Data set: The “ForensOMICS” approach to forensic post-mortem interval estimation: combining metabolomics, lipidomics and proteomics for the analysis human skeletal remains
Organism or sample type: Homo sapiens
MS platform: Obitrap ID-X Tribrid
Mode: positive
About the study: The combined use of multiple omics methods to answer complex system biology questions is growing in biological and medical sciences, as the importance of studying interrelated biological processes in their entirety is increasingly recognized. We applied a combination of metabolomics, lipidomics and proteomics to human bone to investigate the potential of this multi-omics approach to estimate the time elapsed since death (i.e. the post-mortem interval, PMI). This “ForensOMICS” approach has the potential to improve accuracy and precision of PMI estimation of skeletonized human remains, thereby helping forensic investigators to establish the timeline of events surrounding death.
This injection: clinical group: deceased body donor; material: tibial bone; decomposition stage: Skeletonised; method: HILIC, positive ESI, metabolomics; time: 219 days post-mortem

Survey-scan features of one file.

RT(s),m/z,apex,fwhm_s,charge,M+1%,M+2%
265,416.2850,3.7e4,8,-,-,-
265,885.5475,3.5e4,3,-,-,-
265,661.4873,3.4e4,6,-,-,-
265,700.4254,3.1e4,6,-,-,-
265,210.1232,3.1e4,7,-,-,-
266,729.5905,6.3e4,18,-,-,-
266,173.1280,6.2e4,11,-,-,-
266,584.4721,4.8e4,64,-,-,-
266,550.9194,4.5e4,31,-,-,-
266,425.3108,3.3e4,44,-,-,-
266,464.6331,5.3e4,28,-,-,-
266,445.7892,4.6e4,14,-,-,-
266,393.2094,4.4e4,9,-,-,-
266,910.1227,3.4e4,9,-,-,-
267,567.3607,1.2e5,10,-,-,-
267,443.3401,5.5e4,11,-,-,-
267,127.0975,5.0e4,19,-,-,-
267,160.0865,4.9e4,39,-,-,-
267,134.0709,4.7e4,19,-,-,-
267,167.0812,4.7e4,17,-,-,-
267,196.1440,4.0e4,30,-,-,-
267,223.1436,3.6e4,10,-,-,-
267,289.2367,3.4e4,4,-,-,-
267,354.2847,3.4e4,4,-,-,-
267,640.4024,4.8e4,6,-,-,-
268,372.2593,4.2e4,19,-,-,-
268,261.1304,3.7e4,36,-,-,-
268,644.4580,3.6e4,18,-,-,-
268,600.3817,3.2e4,13,-,-,-
269,173.4603,2.5e5,2,-,-,-
269,183.1124,1.6e5,18,-,-,-
269,194.1171,1.5e5,49,-,-,-
269,612.4251,9.7e4,2,-,-,-
269,568.3992,9.5e4,13,-,-,-
269,602.9430,6.0e4,4,-,-,-
269,467.8025,5.3e4,17,-,-,-
269,194.1283,4.9e4,16,-,-,-
269,697.4392,4.3e4,51,-,-,-
269,375.3467,4.3e4,27,-,-,-
269,749.5390,3.6e4,9,-,-,-
269,527.4349,3.4e4,28,-,-,-
270,675.4736,3.8e4,5,-,-,-
270,173.4627,9.1e4,3,-,-,-
270,564.0704,4.8e4,9,-,-,-
270,820.5078,4.7e4,17,-,-,-
270,655.0785,3.3e4,5,3,83,-
271,920.6857,1.2e5,45,-,-,-
271,568.7335,1.1e5,15,-,-,-
271,640.7379,4.2e4,14,-,-,-
271,600.4671,4.1e4,17,-,-,-
271,613.0936,4.1e4,4,-,-,-
271,967.6627,4.0e4,7,-,-,-
271,501.3819,3.8e4,4,-,-,-
271,946.6525,3.7e4,5,-,-,-
271,151.0863,3.6e4,18,-,-,-
271,139.9876,3.3e4,15,-,-,-
271,801.0594,3.3e4,4,-,-,-
271,626.3958,3.3e4,7,-,-,-
271,392.3737,3.1e4,29,-,-,-
271,950.7230,3.8e4,6,-,-,-
273,540.4461,6.0e4,29,-,-,-
273,134.1172,4.7e4,19,-,-,-
273,885.5476,4.2e4,8,-,-,-
273,859.1013,4.1e4,8,-,-,-
273,125.0707,4.0e4,40,-,-,-
273,519.0416,3.5e4,6,-,-,-
273,439.3819,3.1e4,12,-,-,-
273,173.4601,1.1e5,4,-,-,-
274,672.4095,3.8e4,44,-,-,-
274,249.1228,7.5e4,9,-,-,-
274,466.4097,3.4e4,20,-,-,-
275,136.0615,9.5e4,33,-,-,-
275,506.3919,8.6e4,16,-,-,-
275,141.1019,6.1e4,24,-,-,-
275,627.4350,5.0e4,29,-,-,-
275,169.0968,3.9e4,12,-,-,-
275,569.4812,3.5e4,5,-,-,-
275,156.1129,3.4e4,19,-,-,-
275,661.4866,3.2e4,5,-,-,-
275,651.4837,3.1e4,6,-,-,-
275,556.4040,3.1e4,9,-,-,-
275,180.1127,3.1e4,5,-,-,-
279,439.3820,3.2e4,42,-,-,-
279,437.2354,3.1e4,8,-,-,-
280,950.7235,3.3e4,6,-,-,-
280,305.1565,6.5e4,24,-,-,-
280,525.0421,4.0e4,5,-,-,-
280,528.9065,3.8e4,18,-,-,-
280,705.5122,3.3e4,14,-,-,-
280,154.1224,3.3e4,25,-,-,-
281,410.7878,5.3e4,18,-,-,-
282,556.4044,3.6e4,9,-,-,-
283,651.7885,3.9e4,9,-,-,-
283,173.4618,1.8e5,4,-,-,-
283,206.0454,1.5e5,34,-,-,-
283,279.1586,3.8e4,30,-,-,-
283,379.2488,3.4e4,11,-,-,-
285,173.4586,6.2e4,5,-,-,-
285,924.6400,3.2e4,6,-,-,-
288,173.4604,9.9e4,2,-,-,-
288,153.1132,5.0e4,33,-,-,-
288,655.0784,3.3e4,6,-,-,-
288,658.5090,3.3e4,37,-,-,-
288,864.5328,3.8e4,8,-,-,-
290,495.8135,7.3e4,20,-,-,-
290,469.7995,5.6e4,15,-,-,-
290,820.5095,3.6e4,22,-,-,-
290,489.8062,5.2e4,18,-,-,-
290,611.7213,3.5e4,19,-,-,-
291,186.0591,3.3e4,30,-,-,-
292,304.2994,1.9e5,32,-,-,-
292,666.1304,7.7e4,4,-,-,-
292,519.3764,5.1e4,6,-,-,-
292,597.0462,4.6e4,12,-,-,-
292,622.3951,4.6e4,12,-,-,-
292,393.2098,4.2e4,16,-,-,-
292,185.0668,4.1e4,32,-,-,-
292,553.4859,3.5e4,11,-,-,-
292,700.4255,3.5e4,21,-,-,-
294,195.1125,6.0e4,14,-,-,-
294,680.8055,3.1e4,7,-,-,-
294,158.1536,8.1e4,44,-,-,-
294,924.6409,3.7e4,6,-,-,-
294,644.4576,3.7e4,15,-,-,-
294,910.1229,3.5e4,4,-,-,-
295,640.4030,4.5e4,24,-,-,-
295,564.0709,4.0e4,11,-,-,-
295,180.1016,8.1e4,10,-,-,-
296,519.0418,6.1e4,4,-,-,-
296,127.0581,3.5e4,36,-,-,-
296,885.5483,3.2e4,20,-,-,-
297,129.1020,5.2e4,39,-,-,-
297,804.4881,5.0e4,21,-,-,-
297,608.0974,4.5e4,12,-,-,-
297,673.4962,4.2e4,5,-,-,-
297,479.6432,3.8e4,12,-,-,-
297,472.7973,3.4e4,25,-,-,-
297,744.4517,3.4e4,6,-,-,-
297,144.1129,3.2e4,34,-,-,-
297,828.5159,3.1e4,3,-,-,-
297,492.8159,9.8e4,29,-,-,-
298,173.4595,1.4e5,3,-,-,-
298,512.8215,7.0e4,30,-,-,-
298,414.3214,3.4e4,32,-,-,-
300,602.4416,1.5e5,77,-,-,-
300,483.8779,1.4e5,8,-,-,-
300,114.0659,1.3e5,30,-,-,-
300,660.9849,1.2e5,24,-,-,-
300,401.2619,1.1e5,4,-,-,-
300,858.6013,1.1e5,8,-,-,-
300,137.0455,1.0e5,30,-,-,-
300,534.3871,9.6e4,14,-,-,-
300,757.0350,6.6e4,11,-,-,-
300,193.0968,5.2e4,15,-,-,-
300,666.1301,4.6e4,2,-,-,-
300,950.7234,4.6e4,16,-,-,-
300,909.6213,4.5e4,9,2,66,-
300,936.5661,4.2e4,93,-,-,-
300,788.4776,3.5e4,5,-,-,-
300,688.4835,3.5e4,16,-,-,-
300,509.4599,3.4e4,16,-,-,-
300,587.3657,3.2e4,14,-,-,-
301,104.1067,1.8e5,3,-,-,-
301,640.7378,6.4e4,20,-,-,-
301,200.1026,5.3e4,6,-,-,-
301,598.4185,4.2e4,4,-,-,-
301,655.0787,3.7e4,19,3,106,-
301,859.1019,3.4e4,4,-,-,-
301,626.3968,3.1e4,11,-,-,-
301,173.0782,3.1e4,10,-,-,-
301,385.3790,3.1e4,67,-,-,-
302,478.9744,1.1e5,32,-,-,-
302,379.2490,3.8e4,10,-,-,-
302,580.9298,3.3e4,28,-,-,-
303,416.2855,3.3e4,6,-,-,-
304,453.7849,1.2e5,30,-,-,-
304,509.6978,3.2e4,6,-,-,-
304,174.1234,1.1e5,9,-,-,-
304,646.9692,6.3e4,28,-,-,-
304,539.7175,6.1e4,4,-,-,-
304,467.8024,5.0e4,31,-,-,-
304,144.1129,4.1e4,12,-,-,-
304,578.7465,4.0e4,23,-,-,-
304,139.9876,3.9e4,36,-,-,-
304,466.4098,3.9e4,22,-,-,-
304,331.0017,3.5e4,11,-,-,-
304,607.4565,3.5e4,5,-,-,-
304,994.7503,3.4e4,6,-,-,-
304,196.1077,3.3e4,4,-,-,-
304,392.3735,3.3e4,8,-,-,-
304,680.8053,3.3e4,5,-,-,-
305,519.0417,3.3e4,7,-,-,-
307,598.4189,4.3e4,8,-,-,-
307,771.5509,3.4e4,7,-,-,-
307,558.9167,3.3e4,4,-,-,-
308,528.9063,3.2e4,12,-,-,-
310,640.7375,4.2e4,25,-,-,-
310,801.0605,3.3e4,7,-,-,-
311,608.0977,3.3e4,7,-,-,-
311,550.9194,5.0e4,7,-,-,-
